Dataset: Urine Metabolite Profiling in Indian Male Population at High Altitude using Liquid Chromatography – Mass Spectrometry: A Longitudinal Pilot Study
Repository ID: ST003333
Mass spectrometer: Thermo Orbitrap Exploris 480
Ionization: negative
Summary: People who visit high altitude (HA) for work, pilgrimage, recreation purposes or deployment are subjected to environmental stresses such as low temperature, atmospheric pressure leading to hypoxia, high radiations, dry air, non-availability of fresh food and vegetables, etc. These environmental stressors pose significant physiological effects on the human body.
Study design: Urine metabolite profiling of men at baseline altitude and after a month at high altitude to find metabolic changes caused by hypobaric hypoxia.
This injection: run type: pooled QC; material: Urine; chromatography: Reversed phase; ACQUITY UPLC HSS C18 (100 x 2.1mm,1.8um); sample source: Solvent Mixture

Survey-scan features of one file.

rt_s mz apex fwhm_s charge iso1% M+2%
100 477.0625 1.0e7 5 1 22 -
100 357.9894 9.4e6 13 1 9 11
100 738.0927 4.2e6 4 1 32 -
100 590.0800 3.8e6 7 1 26 -
100 522.0833 2.8e6 6 - - -
100 710.0975 2.3e6 4 - - -
101 645.1267 4.3e6 6 1 23 -
101 619.0191 3.7e6 10 1 21 -
101 1043.1118 2.3e6 8 1 47 35
101 261.0218 2.3e6 6 - - -
101 248.0225 2.0e6 8 - - -
102 151.0607 5.5e6 7 - - -
102 543.0341 4.4e6 10 1 21 -
102 384.0968 4.3e6 7 1 15 -
102 134.0608 3.9e6 136 - - -
102 145.0502 3.6e6 20 - - -
102 102.0558 3.3e6 4 - - -
102 534.1557 3.2e6 6 1 17 -
102 260.0296 2.8e6 6 - - -
102 525.0834 2.8e6 10 1 21 -
103 126.0306 8.0e6 8 1 7 -
103 317.0979 3.5e6 13 - - -
103 694.1681 2.8e6 5 1 31 -
103 531.1051 2.6e6 5 - - -
103 231.9912 2.5e6 5 - - -
103 177.0221 2.4e6 17 - - -
103 488.1688 2.1e6 11 - - -
103 180.0657 1.9e6 12 - - -
104 264.0537 8.2e6 12 1 12 -
104 580.0957 6.3e6 9 1 22 -
104 112.0514 5.3e6 12 - - -
104 329.0502 4.8e6 21 - - -
104 282.0043 4.6e6 12 - - -
104 149.0451 3.2e6 51 - - -
104 280.0850 3.2e6 9 - - -
104 379.9712 3.0e6 15 - - -
104 449.1032 2.2e6 7 1 26 -
104 178.0173 1.9e6 7 - - -
105 102.0559 8.7e6 5 - - -
105 417.0330 4.1e6 11 1 15 -
105 711.0456 3.0e6 5 1 22 -
105 148.9909 2.7e6 6 - - -
105 165.0187 2.5e6 7 - - -
105 606.1701 2.2e6 6 - - -
106 450.0153 7.4e6 5 1 15 10
106 509.0588 5.6e6 6 1 25 -
106 613.0814 3.4e6 5 - - -
106 297.1180 2.9e6 5 - - -
106 196.0100 2.7e6 5 - - -
106 471.9971 2.1e6 6 - - -
106 345.1402 6.2e6 13 1 19 -
106 280.0274 4.6e6 11 - - -
106 186.0765 3.3e6 11 - - -
106 181.0711 3.3e6 9 - - -
106 157.0501 3.1e6 12 - - -
106 542.0446 2.7e6 4 - - -
106 639.1392 2.3e6 8 1 30 -
106 378.9785 2.0e6 4 - - -
106 535.1333 2.0e6 6 - - -
107 173.0925 1.3e7 8 1 7 -
107 405.0957 5.9e6 5 1 16 -
107 476.1327 4.9e6 5 1 18 -
107 216.1001 2.7e6 6 - - -
107 173.0449 2.4e6 33 - - -
107 443.1072 2.1e6 13 - - -
107 273.0608 1.9e6 10 - - -
107 286.9525 1.9e6 7 - - -
108 535.1761 1.1e7 6 1 23 -
108 143.0346 9.9e6 11 1 8 -
108 431.2130 6.8e6 5 1 21 -
108 307.9893 3.7e6 7 - - -
108 193.0347 3.0e6 14 - - -
108 221.0117 2.5e6 8 - - -
108 314.0983 2.2e6 11 - - -
108 313.0700 2.0e6 7 - - -
109 187.0241 7.0e6 11 - - -
109 544.1543 6.9e6 5 1 26 -
109 303.0282 5.0e6 9 1 18 -
109 267.0725 3.8e6 9 1 14 -
109 426.0111 3.5e6 4 - - -
109 169.0136 2.2e6 8 - - -
109 252.0728 2.2e6 6 1 21 -
109 648.1174 2.1e6 5 1 58 -
109 223.0273 2.1e6 6 - - -
109 331.0771 2.0e6 6 - - -
109 298.0686 2.0e6 7 - - -
110 250.0381 1.4e7 7 1 10 5
110 421.0906 1.0e7 5 1 16 -
110 182.0451 6.3e6 3 - - -
110 151.0607 5.8e6 8 - - -
110 278.0693 4.7e6 10 1 15 -
110 234.0069 4.1e6 6 - - -
110 160.0610 3.9e6 26 - - -
110 383.1180 3.4e6 8 - - -
110 534.0317 3.4e6 4 - - -
110 195.8101 2.9e6 20 - - -
110 155.0457 2.7e6 9 - - -
110 410.9681 2.5e6 5 - - -
111 387.0237 5.4e6 5 - - -
111 525.0536 4.9e6 6 1 20 -
111 540.1816 4.3e6 6 1 33 -
111 551.1281 3.6e6 5 1 13 -
111 205.9799 3.3e6 4 - - -
111 188.0016 3.1e6 5 - - -
111 206.9960 2.4e6 11 - - -
111 484.0571 2.4e6 5 - - -
111 324.9294 2.1e6 6 - - -
111 535.0377 2.0e6 6 1 30 -
111 226.3904 2.0e6 10 - - -
112 119.0347 1.8e7 16 - - -
112 504.0291 1.3e7 6 1 12 11
112 530.0590 5.7e6 5 1 27 -
112 477.0800 4.7e6 6 1 15 -
112 501.1092 2.4e6 5 - - -
112 506.1147 2.3e6 5 - - -
112 644.1443 2.1e6 7 1 32 -
113 194.0485 1.1e7 8 - - -
113 197.0673 1.0e7 7 1 10 -
113 162.0224 1.0e7 11 1 9 5
113 138.0556 8.8e6 3 1 16 -
113 205.0709 3.5e6 8 - - -
113 219.0518 3.3e6 4 - - -
113 480.0847 3.0e6 6 - - -
113 422.0384 2.6e6 8 1 15 -
113 283.0673 2.3e6 7 - - -
114 116.0173 6.6e6 8 - - -
114 157.0766 5.3e6 7 - - -
114 171.0657 5.0e6 11 1 13 -
114 274.1286 2.8e6 8 - - -
114 365.0976 2.1e6 5 - - -
114 317.0502 2.0e6 13 - - -
115 138.0557 1.7e7 3 1 8 -
115 262.0745 9.5e6 9 1 14 -
115 396.0083 9.4e6 9 1 9 14
115 329.0866 6.0e6 6 1 18 -
115 623.1199 3.1e6 7 1 22 -
115 369.0594 2.6e6 9 - - -
115 129.0554 2.0e6 11 - - -
116 597.0901 3.6e6 6 1 22 13
117 373.0986 5.4e6 9 1 14 -
117 388.0329 4.0e6 9 1 12 -
117 230.0662 2.3e6 8 - - -
118 445.0905 1.5e7 10 1 18 3
118 187.1081 7.9e6 3 - - -
118 289.0555 4.5e6 11 1 11 -
118 543.0575 2.5e6 9 - - -
119 220.0641 4.2e6 11 1 10 -
119 215.9964 2.4e6 6 - - -
119 213.1237 2.1e6 8 - - -
120 174.0766 7.7e6 7 1 10 -
120 233.0116 6.7e6 6 1 12 -
120 252.0538 5.0e6 6 1 11 -
120 263.1158 1.9e6 6 - - -
121 144.0298 1.1e7 4 1 6 -
121 116.0351 3.2e6 8 - - -
122 198.0482 4.2e6 11 1 8 -
122 328.0809 2.3e6 8 - - -
122 379.1595 2.1e6 7 - - -
123 151.0607 5.4e6 7 - - -
123 211.0716 3.0e6 7 1 9 -
123 238.0204 2.4e6 9 - - -
124 288.1191 1.0e7 10 1 11 -
124 344.0387 4.7e6 5 - - -
124 302.0506 4.0e6 10 1 16 -
124 270.1085 3.9e6 9 1 12 -
124 293.0868 3.7e6 8 1 12 -
124 213.0873 3.7e6 9 - - -
124 297.1181 2.6e6 6 - - -
124 267.1340 2.5e6 6 - - -
124 185.0925 2.4e6 6 - - -
124 287.0876 2.4e6 8 1 12 25
124 326.0506 2.2e6 9 - - -
125 119.0347 1.6e7 7 - - -
125 206.9960 5.2e6 6 - - -
125 386.0860 2.1e6 10 - - -
125 219.9913 2.0e6 5 - - -
126 154.9981 8.4e6 4 1 7 -
126 265.0919 2.6e6 10 1 15 -
127 125.0241 1.7e7 9 - - -
127 248.9701 4.5e6 7 - - -
127 204.0870 3.2e6 10 1 8 -
128 180.0521 1.3e7 4 - - -
128 367.0438 9.6e6 5 1 13 -
128 447.1062 9.3e6 5 1 21 -
128 216.0328 7.0e6 6 1 7 -
128 467.1289 5.3e6 5 1 19 -
128 491.0595 5.0e6 5 - - -
128 188.0921 5.0e6 5 - - -
128 573.1776 2.9e6 6 - - -
128 287.0697 2.6e6 12 - - -
128 448.1377 1.9e6 4 - - -
129 111.0086 1.1e7 8 1 6 -
129 315.0823 1.1e7 5 1 13 -
129 425.0822 1.0e7 5 1 19 -
129 246.0432 1.0e7 6 1 12 6
129 269.0769 8.3e6 5 1 11 -
129 301.0554 5.6e6 7 1 18 -
129 137.0353 5.5e6 7 - - -
129 392.1183 3.1e6 6 1 20 -
129 417.1499 1.9e6 5 - - -
